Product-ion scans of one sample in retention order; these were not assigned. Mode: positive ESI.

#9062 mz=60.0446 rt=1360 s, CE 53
60.045 (213), 60.056 (999), 60.081 (275)

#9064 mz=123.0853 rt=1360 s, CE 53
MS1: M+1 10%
66.063 (219), 80.050 (377), 81.053 (374), 96.045 (999)

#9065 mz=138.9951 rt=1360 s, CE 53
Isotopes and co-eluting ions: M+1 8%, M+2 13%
63.282 (878), 126.738 (927), 128.484 (799), 134.207 (999)

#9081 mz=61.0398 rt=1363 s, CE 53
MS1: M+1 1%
61.029 (136), 61.040 (999), 61.085 (17)

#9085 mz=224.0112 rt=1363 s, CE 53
55.935 (149), 56.943 (976), 67.055 (36), 72.937 (999), 89.039 (48), 90.948 (270), 91.055 (19), 99.000 (36), 108.959 (43), 113.964 (467), 115.054 (60), 116.063 (41), 125.016 (667), 128.062 (59), 129.071 (40), 131.975 (355), 132.960 (25), 141.959 (102), 153.026 (19), 153.070 (42), 154.078 (28), 154.991 (59), 159.970 (204), 163.031 (30), 179.063 (64), 182.986 (40), 207.058 (105)

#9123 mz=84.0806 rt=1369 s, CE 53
56.050 (491), 84.081 (999)

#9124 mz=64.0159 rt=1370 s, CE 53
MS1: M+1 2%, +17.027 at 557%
53.560 (833), 61.382 (999)

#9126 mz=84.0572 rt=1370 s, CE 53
54.301 (255), 56.050 (999), 60.819 (265), 76.842 (236), 81.505 (302)

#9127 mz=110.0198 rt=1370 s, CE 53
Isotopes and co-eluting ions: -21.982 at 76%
72.307 (884), 74.128 (836), 79.481 (815), 82.065 (999), 84.402 (815), 88.505 (792), 91.730 (795), 108.167 (930)

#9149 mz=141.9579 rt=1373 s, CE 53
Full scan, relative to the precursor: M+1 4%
54.302 (653), 55.859 (659), 56.114 (731), 59.280 (706), 60.168 (871), 66.327 (836), 101.080 (999)

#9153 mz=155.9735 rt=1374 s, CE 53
55.371 (846), 58.066 (999), 78.503 (855), 114.645 (889), 152.296 (767)

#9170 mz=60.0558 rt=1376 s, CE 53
60.045 (229), 60.056 (999), 60.081 (307)

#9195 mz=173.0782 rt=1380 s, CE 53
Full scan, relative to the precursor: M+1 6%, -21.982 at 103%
57.926 (516), 86.097 (960), 127.088 (513), 173.079 (999)

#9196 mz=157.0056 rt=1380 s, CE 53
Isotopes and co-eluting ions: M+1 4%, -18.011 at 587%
61.023 (353), 70.065 (999), 72.938 (748), 137.820 (475)

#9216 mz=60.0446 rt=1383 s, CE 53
60.045 (242), 60.056 (999), 60.081 (343)

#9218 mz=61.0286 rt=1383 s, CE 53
53.299 (999)

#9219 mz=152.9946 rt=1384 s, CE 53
55.947 (589), 56.892 (577), 59.014 (511), 70.958 (999), 86.083 (614), 93.052 (613), 139.040 (614)

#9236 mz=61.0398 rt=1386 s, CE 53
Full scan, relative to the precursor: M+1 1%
61.040 (999), 61.084 (34)

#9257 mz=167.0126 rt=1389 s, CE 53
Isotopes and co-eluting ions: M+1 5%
50.618 (311), 51.376 (313), 53.563 (375), 56.965 (535), 62.193 (408), 70.286 (368), 84.960 (889), 86.141 (422), 100.252 (411), 100.366 (380), 126.019 (999)

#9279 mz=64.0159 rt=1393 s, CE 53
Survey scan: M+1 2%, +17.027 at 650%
53.563 (957), 53.573 (953), 54.088 (999)

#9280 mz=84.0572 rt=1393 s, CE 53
56.050 (999), 64.954 (288)

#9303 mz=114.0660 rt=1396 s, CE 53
68.050 (189), 114.067 (999)

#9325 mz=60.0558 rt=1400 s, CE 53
60.045 (218), 60.056 (999), 60.081 (267)

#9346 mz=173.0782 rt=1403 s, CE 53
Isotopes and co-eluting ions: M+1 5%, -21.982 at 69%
50.035 (431), 52.475 (395), 57.116 (423), 59.535 (395), 64.617 (466), 66.386 (469), 71.847 (492), 86.097 (756), 173.079 (999)

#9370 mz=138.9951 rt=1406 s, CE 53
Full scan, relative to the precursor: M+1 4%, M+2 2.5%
52.692 (686), 56.943 (999), 58.558 (702), 67.194 (817), 80.344 (715), 103.068 (952), 112.243 (947), 126.952 (956)

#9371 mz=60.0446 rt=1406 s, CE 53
60.045 (229), 60.056 (999), 60.081 (245)

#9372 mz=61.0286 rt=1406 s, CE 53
52.029 (999)

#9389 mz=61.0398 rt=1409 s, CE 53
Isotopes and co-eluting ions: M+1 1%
56.778 (14), 61.040 (999)

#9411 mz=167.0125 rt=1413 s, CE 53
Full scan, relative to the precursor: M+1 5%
50.344 (614), 84.960 (768), 89.672 (811), 101.199 (797), 126.019 (999), 127.030 (667)

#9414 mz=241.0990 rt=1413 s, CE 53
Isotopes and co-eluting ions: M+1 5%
127.013 (864), 128.016 (999), 169.082 (130), 200.783 (137), 227.282 (158), 241.100 (451)

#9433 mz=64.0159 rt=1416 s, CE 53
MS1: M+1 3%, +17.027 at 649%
53.674 (999)

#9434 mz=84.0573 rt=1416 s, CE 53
56.050 (999), 58.907 (211), 58.967 (196)

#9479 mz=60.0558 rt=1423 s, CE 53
60.045 (219), 60.056 (999), 60.081 (260)

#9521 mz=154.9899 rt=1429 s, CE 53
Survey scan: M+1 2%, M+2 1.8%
66.207 (594), 72.937 (999), 77.433 (756), 90.232 (760), 107.753 (799), 142.004 (736)

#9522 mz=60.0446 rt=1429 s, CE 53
60.045 (215), 60.056 (999), 60.081 (246)

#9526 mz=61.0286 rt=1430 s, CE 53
50.046 (803), 52.788 (999)

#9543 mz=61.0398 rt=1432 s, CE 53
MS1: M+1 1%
57.814 (12), 61.040 (999)

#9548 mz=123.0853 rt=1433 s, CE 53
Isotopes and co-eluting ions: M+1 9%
65.949 (287), 80.050 (999), 82.921 (312), 96.045 (760)

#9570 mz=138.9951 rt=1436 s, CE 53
58.357 (732), 83.350 (823), 97.791 (999), 119.040 (919), 121.524 (935)

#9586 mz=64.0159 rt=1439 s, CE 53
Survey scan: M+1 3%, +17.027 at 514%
51.593 (789), 53.313 (836), 60.193 (999)

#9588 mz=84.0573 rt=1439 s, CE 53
52.641 (268), 53.237 (320), 53.482 (272), 56.050 (999)

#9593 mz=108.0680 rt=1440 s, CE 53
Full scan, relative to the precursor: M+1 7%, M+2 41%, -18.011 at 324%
55.773 (978), 58.874 (908), 73.186 (867), 80.212 (990), 88.356 (987), 98.285 (999)

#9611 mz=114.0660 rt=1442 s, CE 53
68.050 (145), 114.067 (999)

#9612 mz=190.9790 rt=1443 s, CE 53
50.620 (273), 51.837 (290), 96.576 (384), 105.964 (999), 120.358 (351), 127.820 (358), 136.400 (338), 142.273 (331), 147.138 (386), 172.581 (386), 175.188 (297), 180.263 (315)

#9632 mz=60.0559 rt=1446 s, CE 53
60.045 (226), 60.056 (999), 60.081 (279)

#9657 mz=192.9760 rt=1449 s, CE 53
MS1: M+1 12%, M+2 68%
56.582 (398), 82.670 (478), 107.960 (999), 111.956 (494), 169.959 (712)

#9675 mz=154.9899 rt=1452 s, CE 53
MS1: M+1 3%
52.114 (416), 57.658 (513), 58.357 (485), 72.937 (999), 114.092 (879)

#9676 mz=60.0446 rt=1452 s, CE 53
60.045 (228), 60.056 (999), 60.081 (288)

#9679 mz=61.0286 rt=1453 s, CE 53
61.040 (999), 61.085 (37)

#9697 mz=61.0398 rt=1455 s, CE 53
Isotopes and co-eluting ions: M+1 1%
55.236 (13), 55.408 (13), 55.915 (13), 61.040 (999)

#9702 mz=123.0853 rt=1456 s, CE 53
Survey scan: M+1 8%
53.039 (265), 77.092 (291), 80.050 (659), 96.045 (999)

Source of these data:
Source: Rattus norvegicus
Mass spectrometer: Thermo Q Exactive Orbitrap
Treatment: fluoxetine
Time: 3 weeks treatment
Dose: 15 mg/kg/day
Health: control (group housed)
Material: serum
This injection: group: Control
Data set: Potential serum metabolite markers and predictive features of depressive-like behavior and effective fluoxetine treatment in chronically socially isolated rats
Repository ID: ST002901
